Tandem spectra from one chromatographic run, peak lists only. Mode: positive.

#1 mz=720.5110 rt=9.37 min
87.045:12 89.061:100 95.086:5 117.093:10 133.088:45 177.115:14 201.187:5 382.363:4 579.514:29 720.521:4

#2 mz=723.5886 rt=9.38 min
84.082:5 102.093:100 123.119:20 128.109:7 160.186:4 283.268:20 302.201:9 340.327:76 400.178:4 551.521:7

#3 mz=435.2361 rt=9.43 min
89.060:5 125.096:6 133.086:6 153.127:7 239.126:18 267.157:6 283.116:6 307.117:11 335.147:16 435.238:100

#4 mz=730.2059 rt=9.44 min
584.161:31 589.531:56 598.177:39 625.165:30 638.172:64 643.173:37 656.182:74 657.189:100 670.199:57 680.185:27

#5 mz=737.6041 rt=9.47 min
84.082:8 116.109:100 123.119:10 142.125:5 198.189:4 283.269:4 340.327:26 366.341:2

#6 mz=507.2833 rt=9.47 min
89.060:2 176.992:15 195.003:32 263.115:100 267.156:6 269.041:2 313.274:16 379.163:12 415.225:3 507.280:32

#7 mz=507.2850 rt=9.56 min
81.070:4 95.085:5 176.992:45 195.003:100 263.116:50 269.040:9 313.274:54 379.163:10 415.222:8 489.257:4

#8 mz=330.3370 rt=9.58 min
70.065:22 71.086:5 85.101:2 88.076:43 91.054:52 102.092:11 106.087:31 238.255:9 312.328:10 330.339:100

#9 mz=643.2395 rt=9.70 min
89.059:4 228.941:9 255.000:5 266.958:3 270.952:6 310.946:5 334.967:27 372.984:16 390.994:100 643.237:19

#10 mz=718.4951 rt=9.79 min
87.045:3 89.061:20 95.087:3 133.088:12 199.141:3 199.149:6 199.173:100 520.155:10 577.529:11 603.551:3

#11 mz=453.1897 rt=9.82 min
143.995:22 172.027:16 174.006:100 188.022:91 199.026:15 201.006:14 203.021:26 209.083:17 217.037:41 368.173:38

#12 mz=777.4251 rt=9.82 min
89.059:5 133.086:4 180.063:9 202.045:25 243.133:48 307.264:4 381.102:4 400.208:100 579.262:15 777.422:20

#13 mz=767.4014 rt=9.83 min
155.995:8 158.081:23 174.005:12 188.021:24 284.080:10 327.085:16 368.173:40 371.075:100 412.163:33 667.363:7

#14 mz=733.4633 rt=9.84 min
87.045:16 89.061:100 90.064:14 95.087:20 133.088:61 177.115:13 307.268:31 308.272:15 378.233:75 592.548:71

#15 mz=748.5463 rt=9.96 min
83.087:7 85.102:7 87.045:7 89.061:49 95.087:12 97.102:7 133.088:28 353.312:11 496.282:7 607.542:100

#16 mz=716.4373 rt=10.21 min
87.045:14 89.061:99 105.071:100 121.067:27 133.088:60 147.083:39 149.098:13 177.115:13 225.132:39 575.514:26

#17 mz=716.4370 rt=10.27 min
87.045:13 89.061:100 95.087:14 105.071:37 133.088:68 135.119:9 177.115:15 225.131:10 503.315:23 575.514:90

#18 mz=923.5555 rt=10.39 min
105.070:5 133.086:8 227.201:100 228.204:41 923.550:84

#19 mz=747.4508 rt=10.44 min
87.045:13 89.061:100 90.064:11 95.087:13 133.088:62 134.091:12 177.115:11 227.204:11 548.347:13 606.538:51

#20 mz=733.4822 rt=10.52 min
87.045:16 89.061:77 90.064:5 95.087:10 133.088:46 134.091:6 177.115:9 255.237:100 256.240:7 592.548:52

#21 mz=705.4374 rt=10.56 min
81.071:9 83.087:6 89.061:11 95.087:11 105.071:53 109.103:5 133.088:7 563.514:7 564.412:4 564.518:100

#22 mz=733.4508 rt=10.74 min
87.045:13 89.061:100 90.064:11 105.071:19 133.088:62 134.091:12 177.115:13 508.307:4 547.343:9 548.347:16

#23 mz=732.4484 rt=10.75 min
87.045:14 89.061:100 105.071:18 131.072:4 133.088:70 175.100:3 177.115:16 221.143:5 507.306:5 547.343:24

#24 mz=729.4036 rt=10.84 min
87.045:49 89.061:100 120.968:67 133.087:39 164.011:64 195.006:32 441.254:78 566.526:49 588.496:44 686.474:32

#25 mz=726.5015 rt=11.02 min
89.061:4 120.968:11 164.011:19 235.101:6 255.190:3 255.204:6 255.237:100 563.515:8 585.497:9 683.476:3

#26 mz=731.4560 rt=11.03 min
87.045:15 89.061:100 133.088:64 134.092:13 173.157:13 177.115:18 255.236:17 504.320:18 590.534:44 663.480:37

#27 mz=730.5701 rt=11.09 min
87.045:14 89.061:100 117.093:8 133.088:59 173.157:9 177.115:14 255.237:26 503.315:25 589.529:9 730.580:23

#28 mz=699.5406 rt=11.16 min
81.035:59 81.071:57 83.087:31 95.087:62 105.002:85 109.030:39 109.103:40 313.280:100 341.275:39 369.271:96

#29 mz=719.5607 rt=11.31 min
87.045:10 89.061:100 90.064:24 91.065:8 133.088:51 134.091:21 135.093:10 177.115:9 505.322:12 506.324:13

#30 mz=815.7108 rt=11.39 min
95.086:4 109.102:3 296.298:3 523.477:4 537.493:11 545.460:4 551.509:8 559.476:12 573.492:8 815.717:100

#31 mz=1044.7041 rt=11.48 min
111.043:3 133.086:4 155.070:4 171.138:10 199.169:38 227.201:9 309.279:100 933.855:2

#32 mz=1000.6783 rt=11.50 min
149.044:12 199.169:92 285.010:18 299.062:18 309.279:100 355.070:33 356.070:19 357.067:21 359.028:19 360.029:11

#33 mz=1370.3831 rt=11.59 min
149.045:25 285.011:44 299.063:35 341.019:20 355.071:100 356.072:30 357.069:21 359.029:44 371.103:22 429.092:23

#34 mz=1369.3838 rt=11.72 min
281.052:28 285.010:49 299.062:55 341.018:23 355.069:100 356.070:44 359.028:65 429.089:37 827.708:44 828.711:73

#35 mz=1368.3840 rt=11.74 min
149.044:16 281.051:20 285.010:44 299.062:44 341.018:20 355.069:96 359.028:51 371.101:21 429.089:29 827.709:100

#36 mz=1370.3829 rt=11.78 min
149.045:30 285.011:51 299.063:46 355.071:100 356.072:58 357.069:40 359.030:54 360.030:31 361.026:24 429.092:26

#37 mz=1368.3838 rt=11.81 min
281.051:20 285.010:52 299.062:48 341.017:21 355.069:100 359.028:61 371.101:21 429.089:34 815.708:28 827.708:92

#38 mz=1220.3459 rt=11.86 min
149.045:16 268.979:15 281.052:22 285.010:42 299.062:41 341.018:21 355.070:100 359.028:60 371.102:22 429.090:33

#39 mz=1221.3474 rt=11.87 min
149.044:23 281.051:22 285.010:47 299.062:47 355.069:100 356.070:38 357.068:28 359.028:51 371.101:27 429.089:30

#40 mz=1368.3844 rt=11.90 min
149.044:17 225.043:15 281.051:21 285.010:46 299.062:43 341.018:19 355.070:100 359.028:55 371.102:21 429.089:33

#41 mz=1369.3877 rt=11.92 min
149.045:24 281.052:24 285.010:50 299.062:50 355.069:100 356.070:33 357.067:21 359.028:55 371.102:21 429.089:32

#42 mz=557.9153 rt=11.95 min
87.044:5 89.059:100 90.063:14 133.085:58 134.089:15 177.112:11 178.115:4 221.138:3 371.228:16 372.231:23

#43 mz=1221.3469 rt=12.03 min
149.045:23 281.051:24 285.010:50 299.062:47 355.069:100 356.070:41 357.067:30 359.028:53 371.101:23 429.089:27

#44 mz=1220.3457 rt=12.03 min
149.045:18 268.979:15 281.052:21 285.010:44 299.062:44 341.018:20 355.070:100 359.029:53 371.102:23 429.089:34

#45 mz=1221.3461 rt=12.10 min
149.044:25 281.051:25 285.010:51 299.062:48 355.069:100 356.070:43 357.067:32 359.028:55 371.101:22 429.089:28

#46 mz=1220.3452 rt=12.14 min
149.045:16 268.979:15 281.051:21 285.010:45 299.062:42 341.018:19 355.069:100 359.028:52 371.101:25 429.088:34

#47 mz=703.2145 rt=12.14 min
87.045:11 89.061:100 133.088:60 134.091:10 177.115:12 227.205:15 355.077:12 356.077:16 503.316:13 504.320:14

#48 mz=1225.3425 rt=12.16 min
149.044:41 285.010:55 299.062:57 355.069:97 356.070:86 357.067:100 358.067:47 359.027:51 360.028:47 361.026:56

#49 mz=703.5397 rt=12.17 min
87.045:10 89.061:100 90.064:12 133.088:57 134.091:13 177.115:12 227.205:21 503.316:10 504.319:18 703.532:10

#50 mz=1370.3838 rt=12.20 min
149.044:22 281.051:24 285.010:51 299.062:47 355.069:100 356.070:35 357.068:25 359.028:55 371.101:24 429.089:28

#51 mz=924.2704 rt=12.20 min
281.052:20 285.010:43 299.062:37 355.070:100 356.070:65 359.028:48 360.029:28 371.101:29 429.089:28 430.090:27

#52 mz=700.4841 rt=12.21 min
87.045:7 89.061:23 95.087:5 105.002:5 133.088:15 199.173:7 227.177:5 227.205:100 228.208:6 255.236:8

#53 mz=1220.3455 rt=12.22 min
149.045:17 268.979:15 281.052:22 285.010:44 299.062:41 341.018:21 355.070:100 359.028:53 371.101:24 429.089:35

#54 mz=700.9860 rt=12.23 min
87.045:9 89.061:34 95.086:8 105.002:8 109.103:6 133.088:22 199.173:10 227.205:100 228.208:19 255.236:11

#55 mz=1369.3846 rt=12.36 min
149.044:23 281.051:24 285.010:49 299.062:46 341.018:20 355.069:100 356.070:37 359.028:54 371.101:19 429.089:29

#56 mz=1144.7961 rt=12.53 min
199.169:30 227.201:100 255.232:35 1144.793:16

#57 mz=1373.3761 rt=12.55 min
285.012:52 299.064:61 355.071:100 356.071:80 357.068:80 359.030:58 360.029:56 361.026:54 816.711:59 817.717:82

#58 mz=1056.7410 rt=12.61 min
199.169:17 227.200:100 255.232:18 1056.727:8

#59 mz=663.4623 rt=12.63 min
81.070:1 89.059:3 327.078:3 383.140:13 439.203:37 495.180:2 495.265:70 551.327:36 607.390:20 663.463:100

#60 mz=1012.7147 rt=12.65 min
199.169:28 227.200:100 255.232:29 1012.704:8

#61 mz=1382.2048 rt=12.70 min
537.489:6 551.506:2 559.473:6 573.486:3 587.551:10 588.554:15 589.482:25 589.553:3 815.712:100

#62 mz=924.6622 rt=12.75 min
199.169:51 227.201:100 255.232:49 788.510:4 817.711:4 924.652:9

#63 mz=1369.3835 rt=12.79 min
149.044:25 285.010:56 299.062:52 300.062:25 355.069:100 356.070:58 357.067:36 359.028:59 360.028:34 429.089:31

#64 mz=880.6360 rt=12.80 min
199.169:23 227.201:100 255.232:24 880.634:4

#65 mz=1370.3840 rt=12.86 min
149.045:25 281.052:24 285.010:55 299.062:48 341.018:22 355.070:100 356.070:37 357.068:28 359.028:56 429.090:31

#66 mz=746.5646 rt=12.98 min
87.045:13 89.061:100 131.072:4 133.088:62 175.099:2 177.115:14 221.142:4 503.316:2 547.343:22 605.550:2

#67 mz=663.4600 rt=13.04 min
327.078:5 383.141:21 439.203:49 495.265:100 551.328:46 607.390:29 663.462:57

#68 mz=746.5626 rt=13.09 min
83.062:8 87.045:13 89.061:100 131.072:4 133.088:63 175.099:2 177.115:14 221.142:4 547.343:21 605.553:2

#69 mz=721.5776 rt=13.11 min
89.061:3 347.298:5 397.219:4 397.283:100

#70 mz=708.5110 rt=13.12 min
383.149:9 439.212:35 495.275:100 496.279:6 497.282:6 551.340:61 553.347:5 607.403:52 609.411:4 663.467:45

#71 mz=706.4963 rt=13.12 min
383.149:10 439.212:38 495.150:3 495.189:4 495.275:100 551.339:57 607.403:44 663.466:31

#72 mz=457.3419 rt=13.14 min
120.966:86 233.092:100 251.102:3 345.217:64 457.346:77

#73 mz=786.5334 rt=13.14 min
124.086:100 125.090:13 439.204:11 440.207:12 495.266:23 496.269:36 551.329:11 552.332:27 608.395:24 664.457:22

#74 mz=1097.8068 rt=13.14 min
116.994:14 140.010:8 383.141:10 435.359:9 439.203:36 495.265:100 551.328:64 607.391:58 663.453:43 929.616:10

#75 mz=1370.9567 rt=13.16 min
495.266:77 496.269:82 551.329:49 552.332:59 607.392:41 608.395:62 609.398:27 663.454:54 664.457:100 665.460:54

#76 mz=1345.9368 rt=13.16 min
495.266:64 496.269:100 497.272:61 551.328:34 552.332:67 553.335:47 608.394:62 609.397:53 664.457:89 665.460:87

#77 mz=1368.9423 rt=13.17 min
327.082:4 383.146:7 439.209:27 495.271:89 551.335:66 607.398:67 663.461:100

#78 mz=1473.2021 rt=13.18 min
439.203:33 440.206:13 495.265:100 496.268:49 551.327:68 552.331:36 607.390:63 608.393:43 663.452:84 664.456:68

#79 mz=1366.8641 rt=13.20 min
294.281:2 563.503:100 701.415:8 702.417:21 703.415:35 704.413:15 871.070:2

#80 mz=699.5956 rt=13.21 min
83.087:7 85.102:11 89.007:5 97.103:11 105.002:100 111.118:5 357.289:3 375.299:2 429.312:14 699.598:7

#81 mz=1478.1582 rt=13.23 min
685.435:60 686.438:100 687.441:44 815.709:12 816.712:26 817.715:16

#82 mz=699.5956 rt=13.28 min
83.087:7 85.102:11 89.007:6 97.103:10 105.002:100 111.118:6 123.013:2 357.288:4 429.312:14 699.604:6

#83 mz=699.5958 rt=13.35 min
83.087:8 85.102:10 89.007:6 97.103:10 105.002:100 111.118:5 357.288:3 375.301:2 429.312:14 699.597:6

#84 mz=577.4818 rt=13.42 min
89.060:33 133.087:17 134.090:4 151.097:3 195.124:57 196.128:17 299.262:9 313.278:5 321.245:4 577.487:100

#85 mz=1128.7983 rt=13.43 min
227.201:92 255.232:100 573.534:2 574.536:3 1128.791:15

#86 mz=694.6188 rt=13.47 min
87.044:4 89.059:100 133.085:72 177.112:14 195.123:2 221.138:3 239.148:6 283.175:6 327.201:71 694.615:11

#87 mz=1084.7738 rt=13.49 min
227.200:100 255.232:96 1084.758:13

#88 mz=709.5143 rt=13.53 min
89.061:18 439.212:27 440.215:30 495.275:51 496.279:100 551.338:23 552.343:66 608.406:63 664.469:57 709.505:32

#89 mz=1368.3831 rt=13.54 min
149.045:5 285.010:11 299.062:13 355.070:24 359.029:13 429.090:8 537.488:6 559.470:5 575.465:27 815.708:100

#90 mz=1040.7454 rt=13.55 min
227.201:92 255.232:100 1040.741:10

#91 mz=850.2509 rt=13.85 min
149.045:11 223.064:17 281.052:18 285.010:36 299.062:35 341.018:14 355.070:100 359.028:35 371.101:25 429.089:23

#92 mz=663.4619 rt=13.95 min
89.059:1 327.078:2 383.141:9 439.204:23 495.266:49 551.328:26 607.391:15 663.464:100

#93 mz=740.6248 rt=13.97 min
87.045:15 89.061:100 95.087:12 101.061:12 133.088:70 151.150:12 177.115:13 239.153:23 351.280:12 611.485:13

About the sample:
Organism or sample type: Streptomyces coelicolor
Acquired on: Orbitrap ID-X
Sample: method: Orbitrap ID-X LC-MS/MS; extract: ethyl acetate
Title: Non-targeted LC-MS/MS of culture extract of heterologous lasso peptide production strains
